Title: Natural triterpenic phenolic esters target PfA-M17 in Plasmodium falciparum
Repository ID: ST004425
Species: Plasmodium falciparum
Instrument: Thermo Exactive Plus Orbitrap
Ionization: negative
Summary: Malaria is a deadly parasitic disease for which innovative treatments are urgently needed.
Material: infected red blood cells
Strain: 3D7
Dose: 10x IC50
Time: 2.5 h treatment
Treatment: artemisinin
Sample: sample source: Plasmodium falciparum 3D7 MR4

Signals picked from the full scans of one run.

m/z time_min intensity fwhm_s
348.253 20.63 2.7e6 6
307.238 20.63 1.3e6 5
321.253 20.63 8.8e5 4
447.359 20.63 5.3e5 5
341.279 20.64 3.1e6 7
361.261 20.64 2.0e6 5
388.224 20.64 7.6e5 5
413.336 20.65 8.4e5 6
440.300 20.65 7.8e5 6
279.162 20.65 4.6e5 4
414.332 20.66 3.9e6 5
354.311 20.66 2.2e6 5
526.457 20.66 1.1e6 11
390.288 20.66 9.1e5 5
440.319 20.66 7.9e5 16
390.264 20.67 1.9e6 4
445.305 20.67 1.2e6 10
724.545 20.67 5.4e5 4
306.243 20.67 5.0e5 11
725.577 20.67 3.6e5 4
452.384 20.68 1.3e6 6
468.342 20.68 4.0e5 8
388.248 20.68 3.9e5 4
741.572 20.68 3.6e5 4
377.264 20.68 3.5e5 5
407.267 20.69 6.2e5 7
476.318 20.69 5.0e5 6
251.248 20.69 3.5e5 5
433.307 20.70 2.7e6 6
419.290 20.70 1.5e6 39
258.206 20.70 1.3e6 5
415.352 20.70 1.1e6 6
477.314 20.70 1.0e6 5
379.295 20.70 8.0e5 20
743.587 20.70 7.3e5 5
432.311 20.70 6.4e5 5
357.238 20.70 2.2e6 5
311.167 20.70 1.8e6 8
412.288 20.70 6.1e5 13
742.556 20.70 5.5e5 3
379.259 20.71 1.3e6 6
406.235 20.71 4.1e5 6
360.274 20.71 3.6e5 6
439.280 20.72 8.8e5 6
439.352 20.73 5.4e5 11
470.358 20.73 4.5e5 15
466.363 20.74 9.5e5 6
353.199 20.74 7.8e5 4
656.519 20.74 4.8e5 4
655.488 20.74 3.8e5 3
399.321 20.75 4.0e6 15
484.410 20.75 1.9e6 8
393.347 20.75 8.3e5 6
398.309 20.75 8.2e5 12
654.504 20.75 4.2e5 10
346.239 20.76 2.5e6 4
390.246 20.76 1.6e6 5
293.186 20.76 6.6e5 5
569.451 20.76 6.5e5 4
622.514 20.76 5.0e5 5
449.337 20.76 4.3e5 22
708.550 20.76 4.0e5 5
678.576 20.76 3.8e5 3
429.323 20.76 3.7e5 6
567.435 20.76 3.5e5 4
449.300 20.77 3.1e6 5
403.295 20.77 1.5e6 10
389.250 20.77 7.8e5 5
638.509 20.77 5.5e5 7
485.277 20.77 5.2e5 5
734.529 20.77 4.0e5 3
636.493 20.77 3.6e5 10
570.483 20.78 3.8e5 3
397.305 20.79 3.3e6 12
369.311 20.79 9.2e5 13
380.279 20.79 8.8e5 7
324.253 20.79 7.7e5 11
373.305 20.79 5.7e5 6
285.253 20.79 4.5e5 4
283.274 20.79 3.8e5 6
343.295 20.80 3.1e6 15
269.222 20.80 1.2e6 5
413.373 20.80 1.0e6 10
568.467 20.80 1.0e6 6
373.261 20.80 8.2e5 7
498.426 20.80 6.2e5 25
320.258 20.80 4.6e5 6
387.285 20.81 1.7e6 8
283.229 20.81 3.7e5 4
405.287 20.81 3.6e5 14
448.307 20.81 3.6e5 12
481.326 20.82 2.5e6 6
455.347 20.82 1.5e6 12
414.284 20.82 8.9e5 13
327.264 20.82 7.5e5 14
569.498 20.82 5.1e5 4
337.285 20.83 2.2e6 11
336.253 20.83 1.5e6 7
392.243 20.83 1.1e6 5
705.550 20.83 1.0e6 4
319.214 20.83 6.7e5 5
457.282 20.83 5.7e5 6
621.530 20.83 5.2e5 4
510.389 20.83 4.9e5 7
637.525 20.83 4.6e5 6
397.225 20.83 4.6e5 4
653.520 20.83 4.5e5 7
512.404 20.83 3.9e5 7
611.508 20.83 3.6e5 3
567.483 20.84 3.2e6 3
355.295 20.84 1.7e6 7
445.305 20.84 1.5e6 6
389.262 20.84 1.4e6 5
344.258 20.84 1.3e6 5
388.266 20.84 6.2e5 6
566.451 20.84 4.3e5 10
583.478 20.84 4.2e5 4
284.236 20.84 3.9e5 3
431.302 20.84 3.9e5 14
652.535 20.85 2.0e6 3
391.272 20.85 6.5e5 6
456.342 20.85 6.4e5 7
404.267 20.85 9.3e5 5
691.571 20.85 8.0e5 5
334.238 20.87 3.2e6 6
451.316 20.87 1.6e6 17
493.363 20.87 6.8e5 13
739.508 20.87 6.2e5 68
438.332 20.87 5.0e5 6
391.295 20.87 3.9e5 14
453.332 20.88 3.3e6 7
407.326 20.88 3.1e6 8
433.306 20.88 2.2e6 5
447.306 20.88 1.4e6 6
482.358 20.88 9.0e5 8
840.572 20.88 7.3e5 90
422.337 20.88 6.2e5 9
323.269 20.88 5.8e5 7
458.314 20.88 4.7e5 10
497.358 20.88 3.7e5 37
429.331 20.90 2.3e6 6
342.264 20.90 2.2e6 6
431.311 20.90 6.0e5 7
250.144 20.90 4.3e5 5
443.303 20.91 1.8e6 7
421.378 20.91 7.3e5 15
263.212 20.91 4.7e5 6
445.290 20.91 4.6e5 6
634.477 20.91 4.3e5 7
443.384 20.92 2.0e6 6
373.269 20.92 9.1e5 6
430.279 20.93 3.4e6 5
377.279 20.93 1.5e6 7
447.334 20.93 1.3e6 6
362.269 20.93 3.9e5 6
455.384 20.94 8.1e5 8
332.223 20.94 8.1e5 6
477.368 20.94 5.7e5 14
381.311 20.94 5.5e5 21
417.287 20.94 5.1e5 8
435.285 20.95 1.3e6 5
424.342 20.95 9.8e5 8
334.285 20.95 7.8e5 10
305.211 20.95 4.1e5 8
775.546 20.96 2.1e6 82
738.505 20.96 1.5e6 68
714.505 20.96 9.7e5 92
461.322 20.96 8.1e5 8
262.180 20.96 5.8e5 6
363.241 20.96 5.0e5 5
773.530 20.96 5.0e5 52
330.219 20.96 3.5e5 6
267.195 20.96 3.5e5 10
483.378 20.97 1.7e6 5
376.261 20.97 1.0e6 5
429.368 20.97 5.8e5 6
459.334 20.97 3.9e5 5
344.262 20.97 3.9e5 6
436.316 20.97 3.9e5 16
499.373 20.98 1.1e6 6
512.441 20.99 8.5e5 16
390.288 20.99 5.7e5 5
439.352 20.99 5.5e5 7
475.329 20.99 5.2e5 5
294.243 20.99 4.5e5 7
252.232 20.99 3.9e5 5
596.571 21.00 4.7e5 7
344.279 21.01 4.2e5 6
438.357 21.01 3.1e6 7
414.332 21.01 6.4e5 6
325.183 21.02 1.4e6 7
568.503 21.02 1.0e6 11
405.310 21.02 8.2e5 8
441.287 21.02 3.8e5 6
472.329 21.04 4.0e5 7
343.295 21.05 1.3e6 5
496.373 21.05 7.4e5 8
569.507 21.05 4.0e5 10
436.352 21.05 3.7e5 10
374.264 21.06 6.4e5 5
